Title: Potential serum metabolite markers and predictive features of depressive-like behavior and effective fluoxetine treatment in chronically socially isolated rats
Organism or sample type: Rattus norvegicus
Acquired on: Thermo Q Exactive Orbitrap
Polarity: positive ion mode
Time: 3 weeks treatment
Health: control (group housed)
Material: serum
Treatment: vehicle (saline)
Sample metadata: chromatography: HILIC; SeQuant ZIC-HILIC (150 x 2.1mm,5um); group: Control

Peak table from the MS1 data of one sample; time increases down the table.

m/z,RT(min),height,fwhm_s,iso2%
89.069,12.98,1.3e5,13,-
380.255,12.98,5.6e4,146,-
83.040,12.98,5.4e4,63,-
189.073,12.98,4.3e4,50,-
223.106,12.98,4.2e4,106,-
783.569,12.98,3.9e4,76,-
238.111,12.98,3.0e4,57,-
295.113,12.98,2.9e4,30,-
121.065,12.98,2.7e4,17,-
261.108,12.98,2.5e4,13,-
239.096,12.98,2.4e4,50,-
177.046,12.98,2.4e4,86,-
154.058,12.98,2.2e4,50,-
188.070,12.98,2.1e4,47,-
140.010,12.98,2.1e4,30,-
168.077,12.98,1.9e4,70,-
305.145,13.03,1.6e6,13,-
298.100,13.03,1.4e6,13,-
144.982,13.03,1.2e6,20,-
72.081,13.03,4.3e5,202,-
138.102,13.03,3.1e5,23,-
320.082,13.03,2.9e5,13,-
238.045,13.03,2.8e5,13,-
240.134,13.03,2.6e5,10,-
327.127,13.03,1.8e5,13,-
180.086,13.03,1.7e5,23,-
83.064,13.03,1.6e5,20,-
342.064,13.03,1.3e5,17,-
522.202,13.03,1.1e5,10,-
425.211,13.03,8.7e4,13,-
259.092,13.03,8.3e4,13,-
83.068,13.03,6.9e4,50,-
268.102,13.03,6.6e4,30,-
147.113,13.03,5.9e4,13,-
168.065,13.03,4.9e4,20,-
250.091,13.03,4.7e4,20,-
87.100,13.03,3.0e4,103,-
155.081,13.03,3.0e4,110,-
122.060,13.03,2.9e4,129,-
188.091,13.03,2.6e4,73,-
410.051,13.03,2.2e4,13,-
235.092,13.09,1.7e6,13,-
259.176,13.09,1.4e5,13,-
278.094,13.09,6.4e4,13,-
279.056,13.09,5.9e4,10,-
352.320,13.09,2.2e4,43,-
126.018,13.09,2.0e4,23,-
215.102,13.14,3.8e4,17,-
76.039,13.20,4.0e5,34,-
295.095,13.20,3.2e5,13,-
133.061,13.20,1.7e5,13,-
220.081,13.20,4.6e4,27,-
216.922,13.20,4.5e4,54,-
80.948,13.20,4.3e4,44,-
77.070,13.20,2.6e4,90,-
191.040,13.20,2.6e4,54,-
141.113,13.26,4.2e5,17,-
138.055,13.26,7.3e4,77,-
647.816,13.26,4.2e4,10,-
103.955,13.26,3.7e4,176,-
243.095,13.26,3.5e4,23,-
181.008,13.26,2.8e4,50,-
211.019,13.26,2.1e4,34,-
222.149,13.26,1.9e4,37,-
132.102,13.31,1.6e6,17,-
169.097,13.31,6.3e5,30,-
134.060,13.31,9.7e4,30,-
338.155,13.31,7.6e4,24,-
151.086,13.31,5.7e4,44,-
207.097,13.31,4.3e4,20,-
122.079,13.31,3.6e4,106,-
171.113,13.31,3.3e4,20,-
277.046,13.37,7.0e5,13,-
152.070,13.37,5.1e5,30,-
224.112,13.37,3.1e5,23,-
299.028,13.37,2.7e5,13,-
126.022,13.37,1.8e5,13,-
206.102,13.37,1.5e5,23,-
184.144,13.37,1.4e5,17,-
698.340,13.42,2.5e5,17,-
241.048,13.42,1.9e5,13,-
288.191,13.42,1.6e5,17,-
302.134,13.42,5.5e4,10,-
254.149,13.42,4.5e4,23,-
144.982,13.48,1.5e6,17,-
238.154,13.48,3.8e5,13,-
120.065,13.48,3.7e5,17,-
266.159,13.48,2.3e5,13,-
262.103,13.48,1.8e5,13,-
243.145,13.48,1.3e5,17,-
668.334,13.48,8.5e4,13,-
81.047,13.48,4.3e4,40,-
148.097,13.48,1.9e4,34,-
108.057,13.48,1.8e4,27,-
582.292,13.54,7.8e5,20,-
146.980,13.54,6.4e5,176,-
84.081,13.54,6.1e5,30,-
141.113,13.54,4.1e5,86,-
227.139,13.54,2.7e5,13,-
246.094,13.54,2.0e5,34,-
289.212,13.54,1.1e5,17,-
135.003,13.54,1.1e5,50,-
226.951,13.54,9.5e4,47,-
667.239,13.54,4.0e4,13,-
219.097,13.54,3.6e4,37,-
186.981,13.54,3.5e4,189,-
406.328,13.54,2.5e4,57,-
381.260,13.54,2.0e4,27,-
632.816,13.59,1.5e6,17,-
241.029,13.59,5.7e4,23,-
267.171,13.59,4.0e4,96,-
270.977,13.59,3.9e4,24,-
100.072,13.59,2.4e4,20,-
132.987,13.59,1.9e4,13,-
382.271,13.59,1.9e4,37,-
309.129,13.65,8.9e4,17,-
474.255,13.65,7.3e4,17,-
88.050,13.65,4.5e4,100,-
156.102,13.65,2.0e4,44,-
88.076,13.70,8.4e5,70,-
777.374,13.70,8.2e5,13,-
130.159,13.70,5.2e5,34,-
83.058,13.70,4.2e5,23,-
260.052,13.70,1.5e5,13,-
213.134,13.70,1.4e5,13,-
151.096,13.70,1.3e5,96,-
99.055,13.70,6.3e4,355,-
67.029,13.70,5.6e4,73,-
250.177,13.70,5.1e4,57,-
393.297,13.70,4.7e4,27,-
81.047,13.70,4.5e4,20,-
107.967,13.70,3.4e4,27,-
274.176,13.70,3.4e4,13,-
124.059,13.70,3.0e4,96,-
230.211,13.70,2.4e4,100,-
126.091,13.70,2.3e4,93,-
325.160,13.70,2.1e4,17,-
144.982,13.76,1.3e6,17,-
114.066,13.76,6.4e5,70,-
197.000,13.76,5.7e5,242,-
182.092,13.76,5.4e5,17,-
154.990,13.76,4.4e5,235,-
138.995,13.76,3.5e5,196,-
180.022,13.76,1.5e5,112,-
227.175,13.76,1.2e5,13,-
181.988,13.76,9.8e4,159,-
180.989,13.76,9.4e4,149,-
163.071,13.76,8.1e4,10,-
305.124,13.76,7.8e4,27,-
141.958,13.76,7.8e4,139,-
183.989,13.76,7.2e4,139,-
109.076,13.76,6.0e4,30,-
157.006,13.76,5.7e4,133,-
83.081,13.76,4.9e4,70,-
128.951,13.76,2.9e4,245,-
129.138,13.76,2.7e4,63,-
105.042,13.87,9.9e5,23,-
187.144,13.87,4.4e5,16,-
335.073,13.87,1.7e5,10,-
129.103,13.87,6.2e4,23,-
595.152,13.87,4.6e4,23,-
258.124,13.92,1.1e6,23,-
221.018,13.92,7.8e5,20,-
502.288,13.92,6.0e5,13,-
140.011,13.92,3.0e5,16,-
98.984,13.92,2.1e5,20,-
358.034,13.92,1.7e5,20,-
358.112,13.92,1.7e5,13,-
284.106,13.92,1.3e5,20,-
280.108,13.92,1.1e5,20,-
60.081,13.92,1.0e5,20,-
83.052,13.92,8.6e4,66,-
424.612,13.92,5.4e4,13,-
83.040,13.92,5.2e4,23,-
153.011,13.92,5.1e4,103,-
71.071,13.92,5.1e4,13,-
443.605,13.92,4.6e4,16,-
227.084,13.92,4.3e4,57,-
154.086,13.92,3.0e4,63,-
196.004,13.92,2.6e4,103,-
794.296,13.98,1.4e6,13,-
296.065,13.98,1.1e6,20,8
124.999,13.98,8.8e5,16,-
84.057,13.98,6.9e5,119,-
665.745,13.98,5.9e5,13,-
64.526,13.98,5.8e5,16,-
86.096,13.98,3.8e5,16,-
74.060,13.98,3.7e5,20,-
605.181,13.98,3.6e5,20,-
553.167,13.98,3.2e5,16,-
166.026,13.98,3.1e5,16,-
82.048,13.98,3.0e5,76,-
408.642,13.98,2.9e5,13,-
537.696,13.98,2.9e5,13,-
571.187,13.98,1.3e5,13,-
443.587,13.98,1.1e5,20,-
70.022,13.98,6.8e4,20,-
64.777,13.98,6.7e4,13,-
141.102,13.98,5.9e4,20,-
673.168,13.98,3.3e4,16,-
198.004,13.98,3.1e4,183,-
151.031,13.98,3.1e4,40,-
85.076,13.98,2.5e4,222,-
128.082,13.98,2.4e4,110,-
155.993,13.98,1.9e4,46,-
90.055,14.03,1.5e6,93,-
84.081,14.03,7.5e5,23,-
258.121,14.03,5.1e5,26,-
60.045,14.03,3.0e5,76,-
348.078,14.03,3.0e5,23,-
224.011,14.03,2.6e5,109,-
213.159,14.03,1.9e5,20,-
258.136,14.03,1.8e5,20,-
70.065,14.03,1.8e5,49,-
258.132,14.03,1.6e5,23,-
83.065,14.03,1.4e5,30,-
102.066,14.03,1.4e5,252,-
317.158,14.03,1.1e5,23,-
196.016,14.03,1.1e5,112,-
280.071,14.03,8.3e4,16,-
83.051,14.03,7.9e4,43,-
166.061,14.03,6.0e4,16,-
238.027,14.03,5.2e4,26,-
380.016,14.03,4.7e4,20,-
155.974,14.03,3.8e4,139,-
137.987,14.03,3.7e4,33,-
152.995,14.03,2.7e4,196,-
153.102,14.03,1.9e4,50,-
181.014,14.09,1.1e5,30,-
234.108,14.09,5.7e4,23,-
141.983,14.09,5.1e4,112,-
786.598,14.09,4.8e4,205,-
392.105,14.09,4.3e4,20,-
226.012,14.09,4.3e4,109,-
622.170,14.09,4.1e4,23,-
416.066,14.09,4.1e4,26,-
183.010,14.09,4.0e4,76,-
182.081,14.09,2.6e4,69,-
231.170,14.14,1.0e6,23,-
253.152,14.14,6.8e4,13,-
147.113,14.14,5.9e4,13,-
365.069,14.14,4.1e4,13,-
338.050,14.14,3.6e4,13,-
176.113,14.14,2.6e4,36,-
109.071,14.14,2.4e4,96,-
121.069,14.14,2.1e4,33,-
239.069,14.25,2.3e5,16,-
248.139,14.25,1.1e5,13,-
161.128,14.25,1.0e5,20,-
173.128,14.25,9.2e4,23,-
254.149,14.25,6.3e4,20,-
241.029,14.25,2.5e4,43,-
200.237,14.25,2.4e4,116,-
368.424,14.25,2.2e4,89,-
139.123,14.25,1.8e4,50,-
144.982,14.31,1.2e6,20,-
130.159,14.31,5.6e5,20,-
74.060,14.31,4.3e5,40,-
135.003,14.31,9.0e4,63,-
157.061,14.31,4.4e4,126,-
351.158,14.31,4.2e4,16,-
100.039,14.31,3.8e4,162,-
209.946,14.31,3.4e4,73,-
167.998,14.31,2.9e4,116,-
238.110,14.31,2.8e4,50,-
223.106,14.31,2.6e4,113,-
216.922,14.31,2.6e4,53,-
147.983,14.31,2.4e4,106,-
838.976,14.36,6.8e4,13,-
88.050,14.36,5.2e4,162,-
393.297,14.36,4.6e4,106,-
107.967,14.36,4.4e4,53,-
83.081,14.36,3.8e4,20,-
195.993,14.36,3.8e4,119,-
270.977,14.36,3.4e4,40,-
238.086,14.36,2.6e4,109,-
239.138,14.36,2.5e4,23,-
87.100,14.36,2.4e4,136,-
229.129,14.42,1.5e6,17,-
90.977,14.42,1.7e5,122,-
251.111,14.42,1.7e5,13,-
83.069,14.42,8.0e4,16,-
199.001,14.42,6.8e4,165,-
169.977,14.42,6.1e4,86,-
200.996,14.42,2.4e4,96,-
163.031,14.42,2.4e4,219,-
165.112,14.42,1.8e4,83,-
133.133,14.47,5.0e5,17,-
217.154,14.47,1.5e5,17,-
296.127,14.47,9.3e4,13,-
100.079,14.47,2.5e4,30,-
159.076,14.47,2.4e4,66,-
784.579,14.47,2.1e4,60,-
144.982,14.53,1.1e6,60,-
187.144,14.53,1.1e6,17,-
114.066,14.53,6.0e5,66,-
60.056,14.53,4.6e5,99,-
227.175,14.53,1.6e5,13,-
253.200,14.53,1.6e5,13,-
142.122,14.53,1.4e5,20,-
85.040,14.53,3.4e4,202,-
126.128,14.53,2.3e4,40,-
170.117,14.53,2.2e4,36,-
201.991,14.53,2.0e4,69,-
108.081,14.53,1.9e4,46,-
152.036,14.64,1.4e5,30,-
100.072,14.64,3.2e4,56,-
127.050,14.64,2.0e4,56,-
180.086,14.69,5.1e5,13,-
162.076,14.69,2.5e5,17,-
60.045,14.69,2.3e5,27,-
172.108,14.69,1.3e5,13,-
231.170,14.69,9.2e4,13,-
202.068,14.69,7.8e4,13,-
299.182,14.69,3.2e4,116,-
213.983,14.69,2.5e4,103,-
202.122,14.69,2.1e4,109,-
136.048,14.69,2.1e4,93,-
220.105,14.75,4.3e5,13,-
199.119,14.75,3.5e5,13,-
255.133,14.75,2.1e5,46,-
212.139,14.75,6.9e4,23,-
460.250,14.75,6.3e4,13,-
124.058,14.75,3.8e4,165,-
150.055,14.75,3.2e4,219,-
83.076,14.75,2.6e4,20,-
300.201,14.75,2.2e4,33,-
316.970,14.75,2.0e4,33,-
138.066,14.75,1.8e4,33,-
198.123,14.80,6.4e5,13,-
154.134,14.80,2.2e5,13,-
260.160,14.86,2.7e5,17,-
222.196,14.86,8.2e4,13,-
81.047,14.86,4.5e4,106,-
266.186,14.86,3.5e4,20,-
254.094,14.86,3.5e4,139,-
238.111,14.86,3.3e4,63,-
195.005,14.86,3.2e4,139,-
92.110,14.86,2.7e4,113,-
106.086,14.86,2.4e4,113,-
342.336,14.86,1.9e4,53,-
167.045,14.86,1.8e4,86,-
84.081,14.92,7.0e5,53,-
130.159,14.92,6.9e5,30,-
61.040,14.92,4.9e5,56,-
74.060,14.92,4.0e5,60,-
173.078,14.92,3.0e5,122,-
225.132,14.92,2.9e5,13,-
60.045,14.92,2.5e5,13,-
204.147,14.92,2.0e5,13,-
94.045,14.92,1.7e5,63,-
158.128,14.92,1.4e5,13,-
229.079,14.92,5.3e4,13,-
404.174,14.92,4.7e4,17,-
81.042,14.92,4.1e4,70,-
247.113,14.92,3.9e4,20,-
153.039,14.92,3.6e4,66,-
256.137,14.92,3.6e4,33,-
95.044,14.92,3.4e4,53,-
413.265,14.92,2.7e4,63,-
178.990,14.92,2.5e4,132,-
189.080,14.92,2.2e4,89,-
112.006,14.92,2.0e4,27,-
82.013,14.92,1.9e4,60,-
141.113,14.97,3.9e5,23,-
884.706,14.97,1.8e5,13,-
884.454,14.97,1.7e5,13,-
884.203,14.97,9.0e4,13,-
125.038,14.97,8.2e4,53,-
193.062,14.97,6.8e4,53,-
94.545,14.97,3.7e4,23,-
890.197,14.97,2.8e4,13,-
146.117,14.97,2.4e4,66,-
86.023,14.97,2.2e4,116,-
126.018,14.97,2.2e4,106,-
222.085,14.97,2.1e4,60,-
236.164,14.97,1.9e4,50,-
192.061,15.03,7.3e5,53,15
262.139,15.03,3.2e4,13,-
211.056,15.03,3.1e4,53,-
165.051,15.08,1.0e6,63,15
164.067,15.08,4.3e5,50,15
70.065,15.08,1.6e5,30,-
206.077,15.08,1.3e5,50,-
110.008,15.08,1.2e5,63,-
166.051,15.08,1.1e5,60,-
223.988,15.08,9.8e4,175,-
169.045,15.08,6.5e4,60,-
211.119,15.08,5.9e4,13,-
250.177,15.08,5.4e4,66,-
246.144,15.08,4.6e4,17,-
265.015,15.08,3.9e4,33,-
294.227,15.08,2.8e4,155,-
296.965,15.08,2.7e4,53,-
177.996,15.08,2.7e4,60,-
272.944,15.08,2.5e4,30,-
208.075,15.08,2.5e4,40,-
75.055,15.08,2.3e4,139,-
201.073,15.08,2.3e4,50,-
123.040,15.14,6.4e5,60,-
